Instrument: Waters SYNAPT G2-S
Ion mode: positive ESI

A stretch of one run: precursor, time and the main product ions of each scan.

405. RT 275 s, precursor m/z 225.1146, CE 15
mz,intensity
100.9167,22
116.9552,35
121.0805,18
137.0804,27
139.9168,22
140.9726,18
142.9193,18
148.8959,39
149.0369,23
167.9774,16
168.0340,22
168.0543,38
177.0628,41
179.0574,17
195.0608,20
195.0722,15
210.0918,24
211.0446,31
211.0960,28
216.2287,19
223.2098,23
225.1145,100

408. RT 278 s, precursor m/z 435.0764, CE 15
mz,intensity
130.9495,7
160.1036,9
195.0439,7
215.0476,16
217.9352,11
259.0658,100
260.0666,22
261.0453,7
261.0517,7
275.0630,12
278.0242,7
301.0669,8
303.0598,8
325.0660,19
336.7737,7
354.1923,7
355.0648,7
355.0743,28
416.2636,7
417.0672,8
435.0700,44
435.0787,94

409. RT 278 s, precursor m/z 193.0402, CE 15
mz,intensity
107.0345,76
109.9347,44
111.0502,59
113.9518,68
114.0462,71
115.0406,50
116.9384,65
118.0614,65
135.0296,41
136.0332,47
138.0509,100
151.0398,62
154.9453,59
165.0539,44
176.0413,44
178.0555,58
182.0405,65

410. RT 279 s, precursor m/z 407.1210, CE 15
mz,intensity
107.0740,100
114.1430,15
121.0520,22
126.0432,13
135.1057,30
136.1069,17
141.0026,17
145.0860,34
153.1097,17
160.0636,14
191.0541,21
193.0955,14
209.2310,22
214.9895,15
235.0907,14
265.9261,20
266.1144,16
369.1058,30
369.1154,20
379.1310,16
397.8680,13
407.1160,31

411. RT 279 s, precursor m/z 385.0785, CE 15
mz,intensity
105.0579,78
115.0391,41
121.0867,47
135.0659,100
141.0062,56
148.0569,45
159.1001,69
173.1186,64
182.9202,45
185.0456,42
199.0103,47
203.0102,47
211.0396,45
215.1528,47
215.8522,55
239.7781,51
250.1297,49
253.0440,65
255.8804,45
275.8037,62
285.0092,42
365.2212,44

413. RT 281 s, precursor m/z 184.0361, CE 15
mz,intensity
105.8765,53
108.9912,45
113.0321,34
115.0414,57
116.9710,66
118.1528,75
125.9044,85
129.0576,60
136.0627,40
138.8502,66
144.0609,45
145.0051,36
150.1431,32
153.0506,36
155.0327,43
157.0448,39
160.1934,30
166.1454,36
167.8026,42
173.7888,37
175.0095,100
180.9217,62

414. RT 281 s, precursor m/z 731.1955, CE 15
mz,intensity
247.9413,9
281.0716,16
297.0684,17
297.1375,10
339.0762,17
349.0820,11
385.0740,56
386.0710,26
386.0793,9
402.3240,17
445.0855,12
458.3166,11
459.9757,12
471.0637,11
487.5868,14
526.4588,9
555.0321,12
555.1726,23
556.3434,11
561.0928,14
664.0611,14
731.1880,100

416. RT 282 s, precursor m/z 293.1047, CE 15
mz,intensity
115.0406,62
133.8984,28
135.0601,39
137.0145,25
149.8905,22
152.8820,21
156.0577,42
158.9104,25
161.9937,24
163.0578,37
163.0949,68
164.9068,28
167.8975,21
168.0006,28
170.0401,25
188.0603,43
191.0876,38
194.9055,36
196.0786,100
210.0913,33
237.0954,34
268.0652,29

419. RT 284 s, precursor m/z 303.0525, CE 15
mz,intensity
103.8500,5
125.9631,5
134.0232,9
135.0991,5
139.9963,5
145.0135,7
152.8975,5
153.0011,100
154.0037,12
157.0809,5
163.0188,5
163.0674,7
175.8481,6
177.0337,18
178.0430,14
185.9594,6
227.0235,7
230.9065,5
245.0267,5
249.0503,5
258.1334,5
266.9142,8

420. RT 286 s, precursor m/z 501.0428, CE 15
mz,intensity
100.0826,22
113.0260,24
152.9673,25
174.0069,52
177.0533,26
186.9860,26
187.0203,24
190.0437,21
192.0223,23
198.0146,50
199.0172,23
218.0332,26
244.9221,52
265.0807,22
271.0015,21
297.8113,34
323.1641,22
325.0576,21
325.0693,100
384.2141,34
414.0836,57
438.8036,25

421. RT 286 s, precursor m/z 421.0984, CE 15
mz,intensity
161.0036,73
187.0745,45
190.0541,41
198.1271,36
199.0103,42
200.0259,34
212.1078,34
229.0866,62
232.0005,38
234.9696,45
247.0960,100
262.9882,55
287.1220,36
300.1264,42
311.1249,84
323.3248,59
325.1826,45
339.9772,34
341.0340,34
359.0443,59
359.1432,36
403.1319,38

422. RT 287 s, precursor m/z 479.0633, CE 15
mz,intensity
117.0331,15
145.0289,14
153.0165,49
154.0206,9
163.9907,9
177.0544,60
179.0332,10
180.1881,14
184.0497,14
237.8159,13
239.9336,10
246.0503,9
253.0154,11
265.0158,10
267.2066,13
268.2106,9
285.0768,14
303.0560,10
303.0860,100
304.0858,38
393.0679,11
441.2793,10
